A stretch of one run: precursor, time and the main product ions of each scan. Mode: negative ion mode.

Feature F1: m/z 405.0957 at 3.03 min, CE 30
369.223 385
244.079 66
226.083 63
212.061 54
201.078 67
198.041 241
170.048 62
155.035 128
152.000 136
148.006 999
127.038 45
120.011 110
109.063 44
99.044 71
85.029 87
70.031 195

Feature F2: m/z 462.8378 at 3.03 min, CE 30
402.246 123
401.246 169
266.254 138
265.254 245
197.039 69
196.037 999
140.012 377
78.959 239

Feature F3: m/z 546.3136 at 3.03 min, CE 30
510.250 87
510.201 999
508.247 154
496.363 66
496.328 286
494.363 726
494.316 99
485.128 48
277.213 228
275.202 407
269.961 59
218.104 44
213.936 143
154.898 54

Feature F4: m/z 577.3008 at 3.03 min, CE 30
577.305 999
541.258 106
541.227 134
539.238 281
527.295 76
503.295 41
407.095 37
327.224 93
267.059 30
249.059 95
231.059 37
215.929 13
157.008 15
154.897 53
113.023 19

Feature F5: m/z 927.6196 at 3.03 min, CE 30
838.568 189
838.537 58
751.532 110
464.313 999
463.301 54
462.847 72
462.292 720

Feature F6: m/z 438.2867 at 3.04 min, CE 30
438.289 999
377.238 37
376.231 12
241.245 35
240.238 35
239.237 27
198.041 51
197.041 48
196.037 63
152.998 5
142.018 20
141.015 7
140.012 55
78.958 26

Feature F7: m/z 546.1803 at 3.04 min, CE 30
546.175 84
510.205 999
508.244 42
496.352 182
496.314 69
494.364 741
494.313 45
485.125 64
277.217 80
275.200 282
218.104 58
213.936 77
154.897 83

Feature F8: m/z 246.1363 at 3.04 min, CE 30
124.040 989
96.958 999
57.975 193

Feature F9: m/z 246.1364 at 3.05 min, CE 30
124.040 999
99.045 893

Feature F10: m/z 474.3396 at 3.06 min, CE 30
438.289 159
436.337 70
436.282 999
255.231 546
218.098 62

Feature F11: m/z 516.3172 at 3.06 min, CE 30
466.329 999

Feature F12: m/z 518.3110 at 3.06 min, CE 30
468.334 86
466.328 999
436.281 171
249.184 103

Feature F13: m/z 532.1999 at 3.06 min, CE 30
496.226 999
494.229 590
480.307 292
255.232 272
199.955 41

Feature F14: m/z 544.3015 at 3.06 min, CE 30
494.361 999
275.201 101

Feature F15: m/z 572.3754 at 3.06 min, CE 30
522.395 999
522.362 139
520.377 75
512.208 71
297.280 66

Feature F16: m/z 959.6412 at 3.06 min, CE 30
959.655 333
436.282 999

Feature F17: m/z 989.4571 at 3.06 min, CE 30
989.472 999
953.490 619

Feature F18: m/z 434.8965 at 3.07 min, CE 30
399.267 999
355.275 43
196.038 42
130.087 82
78.961 67

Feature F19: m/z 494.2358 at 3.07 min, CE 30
494.235 97
436.283 999

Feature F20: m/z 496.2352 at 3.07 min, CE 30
496.229 350
494.363 72
438.294 124
436.280 999
199.955 72

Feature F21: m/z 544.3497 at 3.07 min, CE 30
494.362 999

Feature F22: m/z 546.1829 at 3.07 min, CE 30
510.203 375
496.365 91
494.360 999

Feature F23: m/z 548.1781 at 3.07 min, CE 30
548.174 54
512.204 999
510.208 762
496.380 64
496.365 216
487.122 126
474.373 62
474.342 796
466.317 62
255.233 507
236.111 53
218.101 110
215.923 42
213.939 59
156.893 61
154.893 68
59.015 44

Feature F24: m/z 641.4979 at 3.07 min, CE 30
641.503 999
639.459 6
508.343 20
283.263 5
124.015 10

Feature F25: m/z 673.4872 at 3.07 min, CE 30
673.494 999
671.359 9
641.500 21
637.379 6
140.012 15

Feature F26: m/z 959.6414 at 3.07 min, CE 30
959.648 264
436.282 999

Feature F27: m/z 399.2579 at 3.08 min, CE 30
399.257 999
355.276 321
256.201 109
242.183 141
211.146 99
143.124 136
130.086 311
129.107 181
115.092 244
59.014 52

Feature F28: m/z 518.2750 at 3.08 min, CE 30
518.275 570
508.342 55
466.330 231
436.280 999
222.001 62
196.040 52

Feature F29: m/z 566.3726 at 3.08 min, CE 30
492.345 999
480.312 294
255.235 82

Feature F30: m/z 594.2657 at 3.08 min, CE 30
534.248 626
520.378 426
508.340 999
283.266 227

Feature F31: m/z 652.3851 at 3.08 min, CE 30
616.218 71
560.306 389
522.391 555
499.263 335
480.294 63
359.218 108
355.224 40
341.207 999
325.218 180
323.207 128
297.221 677
295.255 49
281.219 84
279.215 143
236.114 132
218.104 348
191.055 59
189.161 98
143.071 85
128.891 81
72.993 159
59.016 82

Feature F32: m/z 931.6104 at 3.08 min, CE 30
931.599 93
895.530 45
436.282 999

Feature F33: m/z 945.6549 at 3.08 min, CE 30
945.666 189
436.282 999

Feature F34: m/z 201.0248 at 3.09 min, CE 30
59.015 999

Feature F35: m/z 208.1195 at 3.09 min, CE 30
41.998 999

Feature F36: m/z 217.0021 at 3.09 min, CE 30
156.982 117
59.014 999

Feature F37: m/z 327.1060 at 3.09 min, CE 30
281.251 999

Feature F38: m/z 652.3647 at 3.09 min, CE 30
578.352 53
566.288 174
560.340 415
560.303 173
558.324 207
522.404 200
522.385 284
515.280 133
499.258 131
494.361 130
480.305 256
341.210 999
325.207 198
323.203 79
307.201 51
297.227 983
281.226 159
279.215 49
269.186 96
243.170 296
236.114 236
218.104 410
161.136 74
143.075 280
141.021 52
133.100 67
73.027 50
72.994 87
59.012 101

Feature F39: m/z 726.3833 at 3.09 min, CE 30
217.001 999
203.023 185
202.027 45
201.019 60

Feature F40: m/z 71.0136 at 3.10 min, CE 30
71.014 999
41.003 488

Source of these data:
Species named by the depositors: Galaxea fascicularis, Clavularia inflata
Mass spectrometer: ABI Sciex 6600 TripleTOF
Treatment: control (27 °C)
Method: HILIC, negative mode
Material: whole coral holobiont
Time: 72 h
Study: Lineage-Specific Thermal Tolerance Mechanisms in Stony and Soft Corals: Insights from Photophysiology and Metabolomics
